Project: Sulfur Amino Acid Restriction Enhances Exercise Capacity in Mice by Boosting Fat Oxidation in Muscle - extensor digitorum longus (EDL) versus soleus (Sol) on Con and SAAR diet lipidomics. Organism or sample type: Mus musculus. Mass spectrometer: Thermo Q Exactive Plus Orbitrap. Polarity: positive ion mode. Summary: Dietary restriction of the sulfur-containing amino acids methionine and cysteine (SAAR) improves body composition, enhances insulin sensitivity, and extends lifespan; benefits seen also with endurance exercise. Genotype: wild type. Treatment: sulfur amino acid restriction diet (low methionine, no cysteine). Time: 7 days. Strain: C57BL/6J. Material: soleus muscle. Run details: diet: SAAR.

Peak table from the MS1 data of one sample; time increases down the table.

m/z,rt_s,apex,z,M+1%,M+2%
605.511,723,5.0e5,-,-,-
477.333,723,5.0e5,-,-,-
467.204,723,4.9e5,-,-,-
460.363,723,4.9e5,-,-,-
465.318,723,4.8e5,-,-,-
533.884,723,4.8e5,-,-,-
403.356,723,4.7e5,-,-,-
860.540,723,4.7e5,-,-,-
553.389,723,4.6e5,-,-,-
721.584,723,4.5e5,1,49,-
447.323,723,4.4e5,-,-,-
796.545,723,4.3e5,-,-,-
557.489,723,4.2e5,-,-,-
437.339,723,4.2e5,-,-,-
477.355,723,4.1e5,-,-,-
467.385,723,4.1e5,-,-,-
748.488,723,4.0e5,-,-,-
507.365,723,4.0e5,-,-,-
428.313,723,4.0e5,-,-,-
717.553,723,3.9e5,-,-,-
593.942,723,3.8e5,-,-,-
593.905,723,3.7e5,-,-,-
379.296,723,3.6e5,-,-,-
739.594,723,3.5e5,1,63,-
447.344,723,3.5e5,-,-,-
441.224,723,3.4e5,-,-,-
663.480,723,3.3e5,-,-,-
304.260,723,3.3e5,-,-,-
517.255,723,3.2e5,-,-,-
465.333,723,3.2e5,-,-,-
377.281,723,3.2e5,-,-,-
463.136,723,3.2e5,-,-,-
822.563,725,2.3e6,1,48,17
463.354,725,2.0e6,1,33,-
707.605,725,1.2e6,1,54,-
842.590,725,1.0e6,1,61,-
377.302,725,1.0e6,-,-,-
451.354,725,8.4e5,-,-,-
355.299,725,8.0e5,1,30,-
433.365,725,7.9e5,-,-,-
435.344,725,6.5e5,-,-,-
487.448,725,6.1e5,-,-,-
487.375,725,5.9e5,-,-,-
751.631,725,5.6e5,1,53,-
696.269,725,5.2e5,-,-,-
433.292,725,4.4e5,-,-,-
433.328,725,4.1e5,-,-,-
461.338,725,3.8e5,-,-,-
358.308,725,3.4e5,-,-,-
559.506,725,3.3e5,-,-,-
645.542,725,3.3e5,-,-,-
469.365,725,3.2e5,-,-,-
670.253,725,3.1e5,-,-,-
463.340,725,3.1e5,-,-,-
419.349,725,3.1e5,-,-,-
862.559,725,3.0e5,-,-,-
358.201,726,2.2e6,-,-,-
824.543,726,2.0e6,1,51,-
585.240,726,1.6e6,1,20,-
407.312,726,1.3e6,1,26,-
800.579,726,1.2e6,1,45,-
697.525,726,1.2e6,1,29,-
499.093,726,1.1e6,1,25,62
846.525,726,1.0e6,1,55,-
447.381,726,1.0e6,1,24,-
465.466,726,9.8e5,1,35,-
385.245,726,8.2e5,-,-,-
645.469,726,7.8e5,1,43,-
575.501,726,7.0e5,-,-,-
482.493,726,6.2e5,1,29,-
590.195,726,5.7e5,-,-,-
570.545,726,5.5e5,1,36,-
790.537,726,5.3e5,1,60,-
678.298,726,5.3e5,-,-,-
428.373,726,5.1e5,-,-,-
449.338,726,4.7e5,-,-,-
453.370,726,4.3e5,-,-,-
485.360,726,4.0e5,-,-,-
691.313,726,4.0e5,-,-,-
415.356,726,3.7e5,-,-,-
503.479,726,3.5e5,-,-,-
521.075,726,3.5e5,-,-,-
293.208,726,3.4e5,-,-,-
351.286,726,3.4e5,-,-,-
589.516,726,3.3e5,-,-,-
615.531,726,3.2e5,-,-,-
675.543,727,2.1e6,1,34,-
418.258,727,1.2e6,1,28,-
326.341,727,5.6e5,-,-,-
339.325,727,3.9e5,-,-,-
355.320,727,3.8e5,-,-,-
529.459,727,3.7e5,-,-,-
814.559,727,3.6e5,1,71,-
365.302,729,9.5e5,1,20,-
640.514,729,6.1e5,1,43,-
329.242,729,5.7e5,-,-,-
449.435,730,1.1e6,1,27,-
552.534,730,6.3e5,1,40,-
466.461,730,5.4e5,1,39,-
367.155,730,4.6e5,-,-,-
